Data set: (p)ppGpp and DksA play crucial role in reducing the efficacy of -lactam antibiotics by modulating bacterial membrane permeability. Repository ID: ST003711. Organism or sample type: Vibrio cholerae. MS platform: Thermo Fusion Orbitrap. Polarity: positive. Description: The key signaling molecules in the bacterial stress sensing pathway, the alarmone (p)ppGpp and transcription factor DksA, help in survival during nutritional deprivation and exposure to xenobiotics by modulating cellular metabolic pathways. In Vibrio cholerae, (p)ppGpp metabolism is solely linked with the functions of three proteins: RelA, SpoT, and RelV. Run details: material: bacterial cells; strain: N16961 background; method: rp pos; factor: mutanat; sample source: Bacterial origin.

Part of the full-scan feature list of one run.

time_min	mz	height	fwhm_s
2.02	184.9693	9.2e3	21
2.02	93.0700	9.1e3	159
2.02	79.0544	8.0e3	241
2.02	376.2596	5.1e3	89
2.02	313.2141	4.6e3	28
2.02	594.1581	4.3e3	19
2.02	104.0708	3.8e3	12
2.02	128.1071	3.4e3	18
2.02	178.9637	3.2e3	18
2.05	132.9983	1.0e4	120
2.05	200.1757	9.5e3	11
2.05	213.2213	9.3e3	147
2.05	248.9674	7.7e3	34
2.05	189.0006	5.7e3	25
2.05	191.1794	5.1e3	37
2.05	96.0890	4.6e3	28
2.05	236.2090	4.1e3	18
2.05	302.1720	3.5e3	14
2.08	139.0503	1.3e4	11
2.08	374.1032	1.0e4	37
2.08	122.0682	9.4e3	120
2.08	307.1905	5.5e3	122
2.08	86.0602	5.4e3	89
2.08	302.1445	2.9e3	25
2.08	105.9349	2.8e3	11
2.11	141.0153	1.9e4	5
2.11	130.9652	1.7e4	12
2.11	249.1850	1.5e4	190
2.11	212.0530	1.0e4	12
2.11	190.0710	8.6e3	9
2.11	125.1326	7.4e3	174
2.11	188.1156	7.1e3	16
2.11	129.0546	5.3e3	37
2.11	93.0128	5.3e3	136
2.11	313.2738	4.4e3	43
2.11	179.1795	4.3e3	96
2.11	148.0605	4.2e3	12
2.14	372.1058	3.3e4	213
2.14	203.0855	1.2e4	11
2.14	71.0493	8.7e3	161
2.14	107.0493	8.7e3	101
2.14	103.0391	5.5e3	115
2.14	237.1842	5.5e3	44
2.14	152.0165	4.0e3	12
2.14	301.0586	3.9e3	34
2.17	259.0299	3.2e4	9
2.17	162.9978	3.1e4	9
2.17	279.0292	2.8e4	9
2.17	115.0391	2.8e4	9
2.17	297.0397	2.6e4	9
2.17	218.9587	2.4e4	9
2.17	311.0554	2.2e4	9
2.17	321.9982	2.1e4	7
2.17	174.9914	2.0e4	9
2.17	307.9826	1.9e4	9
2.17	281.0246	1.9e4	7
2.17	296.9894	1.4e4	9
2.17	293.0448	1.3e4	7
2.17	249.9770	1.2e4	9
2.17	73.0286	1.2e4	12
2.17	303.0063	1.0e4	9
2.17	149.0449	9.4e3	142
2.17	235.9614	7.7e3	11
2.17	156.9809	6.8e3	9
2.17	208.9298	6.4e3	9
2.17	193.0020	5.3e3	7
2.17	255.1956	4.9e3	50
2.17	442.3011	3.9e3	67
2.17	177.0245	3.7e3	7
2.20	290.9798	3.1e4	9
2.20	187.0088	1.6e4	9
2.20	286.0898	1.5e4	9
2.20	220.9969	1.4e4	9
2.20	82.0734	1.4e4	394
2.20	207.0080	1.4e4	11
2.20	415.0160	1.2e4	7
2.20	221.0237	1.2e4	11
2.20	119.0340	1.0e4	7
2.20	373.1900	8.7e3	11
2.20	436.9981	8.4e3	7
2.20	199.1329	6.2e3	142
2.20	136.1050	4.5e3	80
2.20	139.1393	4.5e3	37
2.20	241.2527	4.2e3	23
2.20	405.2064	4.0e3	7
2.23	143.1431	2.2e4	179
2.23	183.1015	9.9e3	23
2.23	239.2370	7.0e3	53
2.23	256.9905	6.9e3	11
2.23	86.1047	5.3e3	181
2.23	378.9887	5.0e3	7
2.23	225.1484	4.8e3	27
2.23	251.2006	4.5e3	96
2.26	246.0973	5.6e3	9
2.26	241.1798	4.8e3	64
2.26	171.0265	4.4e3	7
2.26	289.2374	4.4e3	16
2.29	127.0754	1.6e4	204
2.29	117.1023	5.4e3	30
2.29	229.1799	4.8e3	133
2.29	172.1413	4.8e3	190
2.29	136.1202	4.8e3	57
2.29	158.1257	4.7e3	34
2.32	217.2162	3.3e4	190
2.32	278.5726	2.5e4	23
2.32	145.1224	2.4e4	179
2.32	85.0649	1.6e4	227
2.32	152.9975	1.2e4	97
2.32	159.1129	5.1e3	34
2.32	175.1117	3.8e3	28
2.32	95.0493	3.4e3	34
2.32	177.1275	3.0e3	19
2.35	120.9809	2.4e4	152
2.35	375.0951	1.5e4	197
2.35	556.1379	7.8e3	21
2.35	223.1603	5.9e3	53
2.35	179.1066	5.5e3	27
2.35	383.1678	4.8e3	35
2.35	146.9740	4.6e3	55
2.35	129.0659	4.1e3	74
2.35	143.9591	4.1e3	19
2.35	278.2328	3.7e3	19
2.38	271.2632	1.7e4	202
2.38	213.1486	6.0e3	179
2.38	269.1609	5.0e3	7
2.38	234.9517	4.8e3	30
2.38	320.2877	3.0e3	18
2.41	348.0705	1.4e4	21
2.41	159.9692	8.4e3	152
2.41	113.0234	5.6e3	74
2.41	124.1203	4.2e3	28
2.41	404.1270	4.2e3	12
2.41	267.2320	3.9e3	28
2.41	257.2111	3.9e3	30
2.43	113.0347	2.2e4	14
2.43	267.0588	1.7e4	12
2.43	265.2527	7.0e3	135
2.43	277.2648	6.4e3	28
2.46	257.2475	2.4e4	186
2.46	157.1587	1.9e4	200
2.46	99.1170	1.6e4	294
2.46	223.1602	4.2e3	14
2.49	227.2370	1.2e4	156
2.49	245.0769	1.0e4	12
2.49	181.1012	3.8e3	11
2.49	161.1326	3.5e3	19
2.52	115.1119	2.3e4	177
2.52	115.0389	5.7e3	16
2.52	187.0965	5.3e3	99
2.52	313.2738	5.0e3	44
2.55	463.1457	1.7e4	374
2.55	299.2581	1.4e4	323
2.55	269.2115	1.4e4	415
2.55	183.1015	9.6e3	23
2.55	129.0544	5.4e3	11
2.55	106.0042	5.2e3	90
2.55	241.2049	5.0e3	23
2.55	117.0547	5.0e3	115
2.55	201.1122	4.1e3	39
2.55	116.0166	3.8e3	21
2.55	138.0550	3.5e3	25
2.55	207.1591	3.3e3	25
2.58	277.1799	2.2e4	244
2.58	177.9560	2.1e4	136
2.58	136.0757	2.0e4	14
2.58	130.9652	1.8e4	25
2.58	97.0649	1.5e4	388
2.58	173.1536	7.7e3	184
2.58	100.0839	7.2e3	193
2.58	143.0816	6.6e3	35
2.58	193.1223	6.3e3	110
2.58	217.1071	6.1e3	71
2.58	520.1390	4.8e3	50
2.58	81.0172	4.4e3	28
2.58	535.1885	4.3e3	14
2.58	250.1884	3.9e3	58
2.61	97.1013	1.9e4	223
2.61	123.0441	8.4e3	19
2.61	374.1031	7.9e3	34
2.61	97.0285	6.1e3	60
2.61	258.2509	4.9e3	35
2.61	272.2666	4.4e3	78
2.61	144.1101	4.4e3	16
2.61	241.2526	4.2e3	44
2.61	256.1601	3.9e3	19
2.61	189.1121	3.6e3	11
2.61	163.0390	3.4e3	57
2.64	225.0605	2.2e4	175
2.64	463.1308	1.5e4	333
2.64	163.1118	1.2e4	101
2.64	143.1180	7.8e3	12
2.64	284.2666	7.4e3	383
2.64	281.2476	6.1e3	356
2.64	165.1638	6.0e3	108
2.64	375.1015	5.2e3	87
2.64	131.1067	4.8e3	147
2.64	83.0493	4.7e3	53
2.64	171.1015	4.6e3	14
2.64	105.0700	4.0e3	16
2.64	242.2196	3.7e3	39
2.64	362.0861	3.4e3	11
2.64	155.1341	3.3e3	12
2.67	86.9929	1.6e4	129
2.67	134.9870	1.4e4	69
2.67	199.2056	1.4e4	218
2.67	99.0442	1.1e4	113
2.67	225.0430	6.9e3	186
2.67	223.1602	6.6e3	28
2.67	163.9403	6.5e3	83
2.67	118.0500	5.1e3	74
2.67	203.1431	4.3e3	48
2.67	105.9349	3.8e3	19
2.67	194.1468	3.3e3	18
2.70	118.9427	2.7e4	117
2.70	299.0793	1.7e4	191
2.70	159.1380	1.1e4	197
2.70	197.1900	9.5e3	177
2.70	125.0026	8.4e3	108
2.70	455.4072	7.2e3	35
2.70	373.0806	5.9e3	133
2.70	146.0812	5.8e3	147
2.70	129.0546	5.8e3	30
2.70	151.0088	4.7e3	18
2.70	285.2425	4.3e3	37
2.73	205.1951	1.9e4	486
2.73	133.1012	1.2e4	131
2.73	171.1744	1.1e4	190
2.73	164.9481	1.0e4	120
2.73	75.0806	8.0e3	120
2.73	449.1217	7.1e3	94
2.73	179.1065	5.7e3	51
2.73	464.1308	4.1e3	35
2.73	181.0711	3.6e3	21
2.73	174.0761	3.3e3	12
2.76	136.9532	1.3e4	113
2.76	289.2375	3.6e3	11
2.79	149.9611	2.9e4	159
2.79	105.0034	2.4e4	140
2.79	130.9652	1.9e4	25
2.79	464.1433	1.2e4	110
2.79	185.1649	7.3e3	11
2.79	195.1380	6.9e3	96
2.79	211.2057	6.8e3	250
2.79	137.0597	6.3e3	25
2.79	131.0703	5.8e3	149
2.79	197.1170	5.0e3	51
2.79	313.2140	4.9e3	96
2.79	362.1387	4.6e3	44
2.79	100.1122	4.4e3	30
2.82	141.0910	1.3e4	25
2.82	149.1325	8.6e3	97
2.82	253.1799	5.3e3	30
2.82	236.2091	4.7e3	51
2.82	219.1340	4.6e3	7
2.82	428.3817	4.2e3	25
2.82	153.0547	4.0e3	21
2.85	151.0754	1.3e4	195
2.85	176.0376	1.2e4	11
2.85	430.0887	6.8e3	103
2.85	146.9376	6.1e3	124
2.85	302.1720	4.7e3	43
2.85	189.1638	3.9e3	12
2.85	301.0586	3.2e3	12
2.88	281.0512	1.2e4	172
2.88	183.1015	8.9e3	23
2.88	115.0386	7.0e3	28
2.88	189.0006	5.6e3	87
2.88	201.1849	5.1e3	27
2.88	227.1642	4.9e3	83
2.88	158.0812	4.9e3	23
2.88	118.0945	4.2e3	46
2.88	243.1955	3.7e3	30
2.88	617.1983	3.5e3	58
2.88	111.0554	3.3e3	19
2.91	106.9921	1.0e4	112
2.91	406.1457	8.8e3	16
2.91	406.3528	8.5e3	7
2.91	154.0839	7.8e3	7
2.91	326.0569	7.6e3	21
2.91	165.1274	5.9e3	128
2.91	97.0077	4.8e3	80
2.91	286.2823	3.2e3	28
2.91	143.9591	3.0e3	9
2.94	431.0857	6.6e3	35
2.94	176.9845	4.9e3	78
2.94	205.1224	4.8e3	67
2.94	100.0394	4.5e3	35
2.94	251.2370	4.3e3	78
2.97	87.0442	1.7e4	330
2.97	135.9454	8.2e3	90
2.97	159.0652	5.4e3	89
2.97	237.1837	5.2e3	74
2.97	239.1490	4.2e3	112
2.97	105.9349	3.3e3	9
2.97	72.0890	3.3e3	16
3.00	281.0745	2.8e4	14
3.00	119.0856	1.5e4	154
3.00	110.1046	7.6e3	138
3.00	256.1601	4.9e3	12
3.00	223.0965	4.5e3	16
3.00	143.9969	3.4e3	28
3.03	161.0961	5.9e3	149
3.03	187.1693	5.0e3	120
3.03	207.2108	4.1e3	113
3.03	405.0096	3.8e3	34
3.03	159.1128	3.7e3	32
3.03	95.0493	3.2e3	25
3.06	166.0723	8.4e3	9
3.06	651.1065	5.5e3	18
3.06	241.2050	3.4e3	30
3.06	131.9505	2.7e3	16
3.08	635.1415	2.7e4	21
3.08	248.0765	1.0e4	14
3.08	336.5932	8.2e3	7
3.08	149.0961	7.1e3	211
3.08	137.0597	6.1e3	96
3.08	319.0624	5.5e3	12
3.08	195.9665	3.2e3	18
3.11	308.0812	3.5e4	23
3.11	291.1187	1.4e4	14
3.11	657.1238	7.8e3	21
3.11	637.1175	6.0e3	19
3.11	270.0585	5.2e3	9
3.14	183.1013	1.0e4	11
3.14	235.2461	8.2e3	136
3.14	139.0503	4.1e3	32
3.14	194.1468	3.3e3	25
3.17	220.0638	2.2e4	9
3.17	285.2789	1.8e4	143
3.17	169.1587	1.2e4	390
3.17	277.2487	9.5e3	35
3.17	167.9716	7.3e3	78
3.17	392.2878	5.9e3	19
3.17	175.1482	5.3e3	108
3.17	594.1584	4.7e3	131
3.17	191.1795	4.6e3	58
3.17	113.0190	3.3e3	21
3.17	270.2509	3.1e3	18
3.20	135.0805	2.1e4	191
3.20	431.0861	4.1e3	23
3.23	218.2196	7.3e3	94
3.23	166.9864	6.7e3	145
3.23	115.0384	5.2e3	19
3.23	260.1606	4.6e3	7
3.23	280.0968	4.5e3	30
3.23	81.0449	3.9e3	16
3.23	163.0754	3.2e3	23
3.23	252.1886	2.7e3	12
3.26	156.1464	7.3e3	303
3.26	201.1849	4.5e3	53
3.26	107.0010	4.1e3	66
3.26	435.2956	4.0e3	16
3.26	241.2526	4.0e3	16
3.26	70.0653	4.0e3	62
3.26	359.2106	3.8e3	19
3.26	180.1019	3.5e3	11
3.26	142.1308	3.4e3	16
3.26	142.0863	3.3e3	19
3.29	127.0503	1.2e4	11
3.29	141.0910	9.8e3	19
3.29	316.1333	3.1e3	9
3.32	139.0754	1.8e4	163
3.32	130.9652	1.8e4	21
3.32	250.2014	4.0e3	39
3.32	161.1173	3.4e3	11
3.32	320.2878	3.3e3	16
3.35	215.1390	2.5e4	9
3.35	183.1015	9.7e3	19
3.35	120.0198	5.9e3	46
3.35	464.1309	4.8e3	41
3.35	211.1329	3.8e3	23
3.38	169.0471	1.5e4	9
3.38	227.9383	9.1e3	124
3.38	237.1846	5.7e3	78
3.38	95.0605	3.5e3	25
3.38	405.0096	3.3e3	9
3.38	189.1638	3.2e3	16
3.41	129.0547	1.3e4	12
3.41	276.1554	1.1e4	9
3.41	159.1016	6.3e3	113
3.41	163.1482	5.8e3	205
3.41	194.1621	5.4e3	53
3.41	520.1390	4.6e3	28
3.41	630.0711	3.8e3	19
3.41	362.9854	3.4e3	14
3.44	179.1431	7.5e3	370
3.44	143.0816	5.2e3	11
3.44	255.1956	4.7e3	27
3.44	100.0395	4.4e3	16
3.44	218.1832	3.8e3	9
3.44	112.0839	3.7e3	23
3.47	259.0925	1.3e4	9
3.47	228.1708	4.6e3	11
3.47	201.1122	4.5e3	53
3.47	177.0071	4.3e3	74
3.47	376.2596	4.3e3	43
3.47	143.9969	3.7e3	19
3.47	174.0760	3.4e3	19
3.47	136.1203	3.2e3	32
3.50	141.1638	3.3e4	328
